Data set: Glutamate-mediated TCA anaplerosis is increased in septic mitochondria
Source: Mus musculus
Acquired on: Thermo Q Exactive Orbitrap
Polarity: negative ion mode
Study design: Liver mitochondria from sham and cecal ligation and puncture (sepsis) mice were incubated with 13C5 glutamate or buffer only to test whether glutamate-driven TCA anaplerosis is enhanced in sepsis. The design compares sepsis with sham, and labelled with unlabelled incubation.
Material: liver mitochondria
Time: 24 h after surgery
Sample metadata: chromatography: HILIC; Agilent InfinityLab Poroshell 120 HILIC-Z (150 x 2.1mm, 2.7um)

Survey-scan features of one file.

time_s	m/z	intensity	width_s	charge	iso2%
1886	205.160	2.7e6	59	-	-
1886	321.211	7.1e5	5	1	-
1886	248.203	3.0e5	6	-	-
1887	275.202	9.1e5	6	1	-
1887	283.240	2.0e5	8	-	-
1889	379.248	2.3e5	8	-	-
1890	353.216	5.8e5	8	1	-
1890	596.538	3.4e5	28	-	-
1891	446.293	5.6e5	7	1	-
1891	311.260	2.6e5	8	-	-
1891	430.355	1.9e5	6	-	-
1891	487.413	3.6e5	8	-	-
1892	443.303	6.6e5	6	1	-
1892	425.376	1.5e6	6	1	-
1892	400.287	3.0e5	7	1	-
1892	285.244	2.5e5	9	-	-
1893	251.202	4.6e6	2	-	-
1895	485.434	3.2e5	8	1	-
1895	299.202	2.2e5	7	-	-
1895	346.287	3.7e5	15	-	-
1895	496.413	3.0e5	6	1	-
1895	333.205	2.1e5	5	-	-
1898	586.518	3.1e5	39	1	-
1898	357.313	2.1e5	13	-	-
1899	599.321	3.7e5	6	1	-
1900	371.318	4.9e5	6	1	-
1900	583.327	2.6e5	6	1	-
1901	381.248	2.2e5	9	-	-
1901	254.250	4.2e6	6	1	2
1901	125.097	7.1e5	8	-	-
1901	212.166	6.7e5	6	1	-
1901	266.213	3.9e5	6	-	-
1901	313.239	3.0e5	5	-	-
1902	759.664	7.1e5	6	1	14
1902	509.395	6.5e5	6	1	-
1902	773.679	4.0e5	7	1	-
1902	441.324	3.7e5	10	-	-
1902	831.702	2.1e5	8	1	-
1903	355.297	1.4e6	26	1	-
1903	873.747	5.6e5	7	1	18
1904	299.260	3.1e5	8	1	-
1904	417.335	4.7e5	7	1	-
1905	283.276	1.3e6	7	1	-
1906	494.434	2.9e5	7	1	-
1907	441.204	8.7e5	5	1	-
1907	554.455	5.5e5	6	1	-
1907	415.319	2.9e5	44	-	-
1908	303.234	1.0e6	25	1	-
1909	239.202	8.9e5	9	-	-
1911	416.327	5.6e5	9	1	-
1911	347.260	3.8e5	6	1	-
1911	228.206	2.4e5	7	-	-
1911	240.234	1.8e6	6	1	-
1911	568.544	4.0e5	9	1	-
1911	495.379	3.1e5	5	1	-
1911	600.533	2.6e5	56	1	-
1912	309.187	5.4e5	8	1	-
1912	745.648	4.3e5	5	1	-
1912	465.324	3.3e5	9	1	-
1912	859.732	3.2e5	6	1	-
1912	332.272	3.0e5	22	-	-
1912	426.302	2.8e5	6	1	-
1912	338.271	2.1e5	6	-	-
1913	252.359	1.8e6	2	-	-
1913	371.329	4.4e5	7	1	-
1913	782.496	2.3e5	55	-	-
1914	336.375	1.7e6	5	1	-
1914	223.029	5.6e5	6	-	-
1914	586.647	5.0e5	4	1	-
1914	415.355	4.9e5	6	1	-
1914	335.369	3.8e5	5	-	-
1914	277.218	3.4e5	6	1	-
1914	788.544	2.9e5	105	1	-
1914	600.662	2.2e5	6	1	-
1914	418.378	2.2e5	5	-	-
1914	239.060	4.3e5	7	-	-
1914	323.260	4.1e5	8	-	-
1914	700.732	3.0e5	5	1	-
1914	509.751	2.9e5	4	1	-
1915	256.376	3.7e5	6	1	-
1915	251.353	2.3e5	8	-	-
1915	165.041	1.9e5	11	-	-
1916	784.512	2.6e5	63	-	-
1916	390.269	1.4e6	5	1	-
1916	681.323	6.1e5	6	1	-
1916	485.434	2.2e5	9	1	-
1916	508.351	2.1e5	8	1	-
1917	283.276	1.3e6	9	1	-
1919	227.202	2.8e6	2	-	-
1919	469.439	1.0e6	13	-	-
1919	414.269	2.0e5	6	-	-
1920	241.218	1.2e6	11	1	-
1921	470.442	3.3e5	12	-	-
1922	392.318	3.0e5	6	1	-
1923	524.301	4.2e6	6	1	-
1923	309.205	1.1e6	7	1	-
1923	559.478	2.4e5	6	1	-
1923	673.563	2.2e5	6	1	-
1925	416.318	2.2e5	6	-	-
1926	325.218	4.0e6	6	1	3
